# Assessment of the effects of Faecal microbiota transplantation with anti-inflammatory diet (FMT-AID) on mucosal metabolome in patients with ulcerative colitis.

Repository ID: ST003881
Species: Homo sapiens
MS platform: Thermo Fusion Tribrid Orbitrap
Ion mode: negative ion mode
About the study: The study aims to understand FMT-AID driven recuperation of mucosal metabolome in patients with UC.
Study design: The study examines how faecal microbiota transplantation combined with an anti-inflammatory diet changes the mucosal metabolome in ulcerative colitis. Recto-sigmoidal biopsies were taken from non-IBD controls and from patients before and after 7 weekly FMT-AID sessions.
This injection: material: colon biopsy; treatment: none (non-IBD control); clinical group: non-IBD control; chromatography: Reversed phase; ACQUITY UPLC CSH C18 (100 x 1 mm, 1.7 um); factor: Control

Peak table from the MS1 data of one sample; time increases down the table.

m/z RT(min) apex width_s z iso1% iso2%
424.191 8.48 2.8e4 7 - - -
237.113 8.48 2.8e4 12 - - -
243.124 8.48 2.3e4 12 - - -
211.098 8.48 1.9e4 48 - - -
196.011 8.48 1.5e4 76 - - -
289.129 8.48 1.3e4 9 - - -
245.140 8.48 1.3e4 9 - - -
255.114 8.48 1.3e4 14 - - -
93.034 8.48 1.2e4 55 - - -
250.109 8.48 1.1e4 7 - - -
494.295 8.48 1.1e4 11 - - -
255.088 8.48 1.0e4 12 - - -
333.146 8.48 9.9e3 14 - - -
375.166 8.48 8.9e3 7 - - -
253.108 8.48 8.7e3 20 - - -
171.012 8.51 3.9e4 98 - - -
259.028 8.51 1.7e4 82 - - -
284.096 8.51 1.6e4 7 - - -
116.931 8.51 1.4e4 64 - - -
238.109 8.51 1.3e4 11 - - -
772.338 8.51 1.3e4 16 - - -
375.120 8.51 1.0e4 9 - - -
437.195 8.51 9.9e3 7 - - -
199.098 8.54 8.3e4 12 1 12 -
128.950 8.54 5.0e4 114 - - -
162.056 8.54 4.4e4 9 - - -
180.016 8.54 3.7e4 133 - - -
246.075 8.54 3.0e4 68 - - -
133.923 8.54 2.7e4 108 - - -
267.124 8.54 2.4e4 11 - - -
346.177 8.54 2.0e4 9 - - -
155.108 8.54 1.6e4 9 - - -
253.919 8.54 1.1e4 165 - - -
238.078 8.54 1.1e4 46 - - -
514.894 8.54 1.1e4 30 - - -
469.209 8.54 1.0e4 7 - - -
165.979 8.54 1.0e4 9 - - -
231.553 8.54 9.9e3 41 - - -
299.924 8.54 9.3e3 30 - - -
116.931 8.54 9.2e3 25 - - -
286.095 8.57 9.6e4 11 1 14 -
289.166 8.57 3.0e4 7 - - -
446.906 8.57 2.4e4 30 - - -
322.887 8.57 1.7e4 46 - - -
360.239 8.57 1.6e4 12 - - -
287.612 8.57 1.1e4 59 - - -
255.124 8.57 1.1e4 59 - - -
214.145 8.60 9.4e4 9 - - -
440.889 8.60 1.9e4 32 - - -
194.046 8.60 1.2e4 14 - - -
300.902 8.60 1.1e4 25 - - -
390.874 8.60 9.7e3 34 - - -
259.934 8.60 9.0e3 27 - - -
116.921 8.63 1.1e5 112 - - -
140.986 8.63 5.9e4 178 - - -
378.919 8.63 5.6e4 39 - - -
304.914 8.63 4.4e4 51 - - -
91.013 8.63 3.6e4 20 - - -
322.115 8.63 3.2e4 187 - - -
260.916 8.63 3.0e4 39 - - -
198.932 8.63 1.9e4 44 - - -
273.135 8.63 1.5e4 12 - - -
234.114 8.63 1.4e4 12 - - -
262.912 8.63 1.3e4 44 - - -
543.228 8.63 1.2e4 11 - - -
452.923 8.63 1.1e4 27 - - -
262.070 8.63 9.7e3 34 - - -
318.084 8.63 9.2e3 7 - - -
286.970 8.63 9.1e3 46 - - -
131.944 8.66 1.1e5 103 - - -
310.931 8.66 9.9e4 41 - - -
316.948 8.66 5.0e4 39 - - -
319.166 8.66 4.9e4 7 - - -
315.160 8.66 4.0e4 9 - - -
194.924 8.66 3.8e4 89 - - -
231.052 8.66 3.3e4 76 - - -
102.932 8.66 2.9e4 117 - - -
90.993 8.66 2.6e4 9 - - -
301.120 8.66 2.5e4 11 - - -
243.033 8.66 2.3e4 89 - - -
277.108 8.66 2.2e4 11 - - -
155.071 8.66 1.5e4 27 - - -
240.979 8.66 1.5e4 39 - - -
232.915 8.66 1.4e4 60 - - -
306.919 8.66 1.0e4 21 - - -
368.890 8.66 9.5e3 21 - - -
178.051 8.69 1.2e5 12 - - -
152.035 8.69 4.8e4 18 - - -
113.926 8.69 4.8e4 121 - - -
91.012 8.69 3.2e4 7 - - -
132.942 8.69 3.0e4 91 - - -
329.115 8.69 2.7e4 14 - - -
134.061 8.69 2.4e4 16 - - -
326.904 8.69 1.7e4 41 - - -
223.028 8.69 1.5e4 18 - - -
315.128 8.69 1.3e4 48 - - -
241.108 8.69 1.2e4 28 - - -
260.902 8.69 1.2e4 48 - - -
394.891 8.69 1.1e4 39 - - -
238.932 8.69 1.1e4 28 - - -
